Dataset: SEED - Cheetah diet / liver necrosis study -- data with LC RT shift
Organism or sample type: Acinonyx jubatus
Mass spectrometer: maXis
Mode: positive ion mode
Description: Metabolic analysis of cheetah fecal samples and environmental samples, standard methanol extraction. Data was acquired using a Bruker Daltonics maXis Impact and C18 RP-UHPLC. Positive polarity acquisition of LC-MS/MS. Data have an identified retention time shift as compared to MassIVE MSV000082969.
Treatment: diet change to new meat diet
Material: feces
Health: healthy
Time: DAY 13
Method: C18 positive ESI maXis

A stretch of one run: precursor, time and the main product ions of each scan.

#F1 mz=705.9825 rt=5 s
582.025	6
602.028	17
603.000	5
644.013	100
645.009	13
646.001	4
685.975	5
705.980	35

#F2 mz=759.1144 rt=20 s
121.065	44
122.068	4
138.091	13
540.005	4
622.029	100
623.034	16

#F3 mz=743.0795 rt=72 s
122.058	19
622.034	3
644.011	100
645.016	13

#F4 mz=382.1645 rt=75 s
84.961	10
138.023	6
156.034	3
174.045	7
184.028	100
185.033	5
192.053	3
202.038	87
203.042	5
220.049	26
221.050	2
255.101	3
283.097	17
301.106	3

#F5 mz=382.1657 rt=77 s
84.960	5
138.024	7
156.033	12
174.044	6
184.028	100
185.032	3
192.053	5
202.039	91
203.040	4
220.050	26
237.090	2
255.103	2
283.096	15
301.105	4

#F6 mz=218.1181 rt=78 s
84.961	9
86.095	7
100.073	6
119.049	9
122.058	100
128.054	18
137.059	44
138.024	16
140.067	5
146.065	28
154.011	4
156.011	13
156.034	20
169.989	6
172.004	10
174.020	6
174.044	21
176.982	4
185.986	8
190.013	8
192.056	4

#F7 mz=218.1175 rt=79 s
84.960	6
100.077	9
118.036	3
118.944	4
119.050	6
122.058	100
128.054	14
137.060	54
138.023	13
146.065	18
156.031	26
157.037	3
172.006	7
174.042	15
178.065	3
185.987	3
190.018	5

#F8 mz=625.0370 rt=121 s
393.971	3
455.987	2
475.995	3
477.989	6
540.006	13
558.017	4
622.029	100
623.032	18

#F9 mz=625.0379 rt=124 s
393.972	3
455.985	3
475.994	4
477.990	5
540.006	12
558.017	5
622.029	100
623.032	17

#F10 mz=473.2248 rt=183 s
86.095	3
116.071	17
122.060	3
149.069	2
161.070	2
167.083	4
195.077	58
196.079	6
213.088	3
223.072	100
224.076	16
232.143	3
241.081	3
242.080	2
294.144	15
322.139	8
323.144	2

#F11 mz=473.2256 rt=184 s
116.070	9
122.060	3
166.049	3
195.076	58
196.079	7
213.087	5
223.072	100
224.073	11
232.142	3
294.146	9
322.140	7

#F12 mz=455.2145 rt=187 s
116.071	11
120.045	2
133.077	2
166.049	3
195.077	77
196.080	9
213.087	3
223.071	100
224.074	13
225.076	2
232.144	4
294.144	8
322.140	6

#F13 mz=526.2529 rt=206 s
70.066	13
116.069	20
126.054	11
136.074	8
143.119	19
171.116	11
183.149	10
213.123	11
217.118	65
218.121	15
229.155	10
237.087	25
266.113	46
267.117	17
284.126	9
294.109	96
295.114	19
296.027	9
314.170	100
365.181	46
366.181	14
393.178	19

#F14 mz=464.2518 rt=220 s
70.066	6
86.097	9
110.069	4
116.070	3
120.079	8
126.022	4
129.099	4
136.077	12
151.109	4
159.090	3
188.067	3
216.098	5
217.101	4
226.117	4
236.113	3
263.137	4
290.126	3
292.139	3
340.212	10
341.241	3
407.190	4
464.253	100

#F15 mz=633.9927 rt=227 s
70.066	11
86.097	9
101.070	10
136.075	13
173.088	6
187.108	100
187.144	9
188.109	15
189.095	9
191.119	6
212.105	15
215.133	6
216.096	6
218.151	11
230.116	9
235.117	7
244.085	6
249.164	7
284.152	8
311.167	11
429.243	31
430.235	9

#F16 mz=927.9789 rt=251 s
70.064	6
86.097	9
126.056	18
138.054	8
187.144	68
204.086	14
213.092	7
215.140	100
216.142	11
279.135	13
300.120	11
328.223	15
435.236	8
649.370	11
663.327	8
676.298	5
764.368	36
764.867	24
765.375	23
765.874	6
820.911	10
927.984	15

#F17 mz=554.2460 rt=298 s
227.145	1
395.251	1
396.260	1
413.265	1
484.242	1
500.219	2
501.234	1
502.268	1
503.270	1
518.217	2
519.225	2
536.170	1
536.235	13
537.235	4
538.235	1
551.356	1
554.246	100

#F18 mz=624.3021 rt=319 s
393.971	2
455.986	2
475.995	3
477.989	5
540.007	11
558.017	4
622.029	100

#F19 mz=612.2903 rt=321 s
427.241	5
594.285	4
610.280	17
612.284	100

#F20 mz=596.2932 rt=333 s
180.102	17
181.106	3
204.086	3
576.264	3
578.240	3
578.285	9
579.288	4
594.276	26
596.292	100

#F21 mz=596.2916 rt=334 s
180.102	2
181.104	1
304.173	1
542.264	1
560.274	1
561.276	1
576.270	1
578.285	6
579.292	2
580.292	1
594.278	11
596.293	100

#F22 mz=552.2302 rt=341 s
147.114	4
149.133	4
344.933	4
395.226	74
396.233	26
413.236	61
414.240	19
431.245	32
432.250	6
449.258	11
493.193	94
494.197	18
495.202	8
511.204	100
512.206	36
513.198	5
529.213	74
530.217	18
531.218	5
547.227	9
548.219	4
550.387	8

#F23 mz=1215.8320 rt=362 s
435.250	4
819.509	24
820.511	25
821.524	100
822.526	50
823.537	53
824.541	23
825.536	10
826.532	3

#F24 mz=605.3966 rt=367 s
309.259	15
325.254	27
355.261	19
371.259	26
400.247	53
400.751	20
401.249	14
408.243	79
408.744	46
409.249	86
409.751	42
410.255	17
417.246	29
417.749	23
418.254	26
418.751	18
426.253	100
426.753	53
427.218	44
427.253	19
445.229	52
446.229	15

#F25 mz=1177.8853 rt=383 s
339.269	9
340.272	2
357.279	100
358.282	40
359.286	5
375.289	26
376.293	7
393.300	3
767.582	4
768.585	2
785.592	20
786.596	11
787.600	3

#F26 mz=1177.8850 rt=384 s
339.269	7
357.280	100
358.283	30
359.286	4
373.274	3
375.290	19
376.293	5
393.300	2
767.582	3
785.593	14
786.596	8
787.600	2

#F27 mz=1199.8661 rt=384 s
357.279	2
413.267	53
414.270	16
415.282	100
416.286	25
417.289	4
433.293	13
434.297	3
807.574	17
808.579	9
809.583	2

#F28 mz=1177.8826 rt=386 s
339.269	7
340.273	2
355.264	8
356.266	3
357.279	100
358.282	30
359.286	4
373.274	10
374.278	4
375.289	14
376.294	4
783.578	3
784.580	2
785.592	7
786.594	4

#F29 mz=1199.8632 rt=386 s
413.266	100
414.269	28
415.281	49
416.284	12
417.288	2
433.293	7
805.552	2
807.574	8
808.579	3

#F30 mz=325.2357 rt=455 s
77.005	60
186.222	100
187.222	38

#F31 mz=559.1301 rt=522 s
123.041	3
163.072	3
184.890	4
209.079	3
223.092	4
225.045	5
281.052	3
283.049	4
283.265	3
287.008	5
295.151	3
302.219	3
356.069	4
357.072	4
559.130	100

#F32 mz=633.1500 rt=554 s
209.076	2
223.064	5
224.061	3
225.049	3
227.033	2
237.107	2
266.999	2
275.240	2
285.011	5
286.008	2
287.003	5
299.072	2
301.062	4
341.022	2
355.069	4
356.069	5
357.065	9
359.064	2
361.028	2
374.099	2
431.079	2
633.149	100

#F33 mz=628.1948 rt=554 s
123.042	12
149.047	12
223.065	42
224.064	9
225.043	33
226.043	10
267.002	22
281.053	15
285.008	40
286.011	8
299.060	41
300.063	11
301.060	18
341.018	13
355.071	100
356.068	32
357.068	28
359.032	23
360.024	15
371.103	21
429.081	10
625.387	8

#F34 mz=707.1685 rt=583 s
73.049	2
223.064	2
268.996	2
286.011	1
287.002	2
297.084	1
299.059	2
301.056	2
343.009	1
355.073	3
356.071	3
357.073	3
358.071	1
359.034	1
362.026	1
707.168	100

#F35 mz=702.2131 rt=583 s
149.046	9
167.056	10
223.063	47
224.067	8
225.046	12
267.000	8
281.052	19
285.010	23
299.062	22
301.061	8
341.018	25
355.070	100
356.070	39
357.062	15
358.071	9
359.027	25
360.033	12
361.023	15
371.104	13
373.100	12
429.084	21
430.088	11

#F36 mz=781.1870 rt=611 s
149.045	3
223.064	11
224.067	3
225.046	3
281.051	4
285.007	6
286.009	3
287.007	4
299.065	8
300.061	4
301.064	4
341.018	3
355.071	13
356.070	14
357.064	18
358.066	4
359.030	5
360.024	4
372.102	4
373.100	3
431.089	3
781.187	100

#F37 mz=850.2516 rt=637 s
223.063	28
224.066	7
267.001	8
281.051	14
285.010	18
297.083	12
299.062	33
341.018	17
342.020	7
355.071	100
356.070	35
357.067	17
359.030	38
360.031	10
361.027	9
371.100	28
372.102	16
373.093	7
429.089	19
430.088	7
431.084	6
445.119	10

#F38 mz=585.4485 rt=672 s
123.041	10
163.071	5
179.068	5
237.111	4
267.116	5
272.964	4
295.152	5
329.161	5
582.339	4
582.381	13
583.302	6
585.450	100

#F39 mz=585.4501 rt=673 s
137.057	7
193.085	9
195.099	9
209.075	9
237.113	5
251.129	6
265.106	9
297.140	9
423.202	6
529.395	12
582.374	11
583.311	8
583.381	8
585.450	100

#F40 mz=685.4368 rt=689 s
685.437	100

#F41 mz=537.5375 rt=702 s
193.085	2
281.295	19
282.280	100
283.283	22
284.285	2
299.305	19
300.309	5
310.309	3
537.536	2

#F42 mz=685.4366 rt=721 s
90.976	8
123.041	7
158.964	11
197.079	8
207.097	6
216.923	6
226.949	12
329.164	6
685.438	100
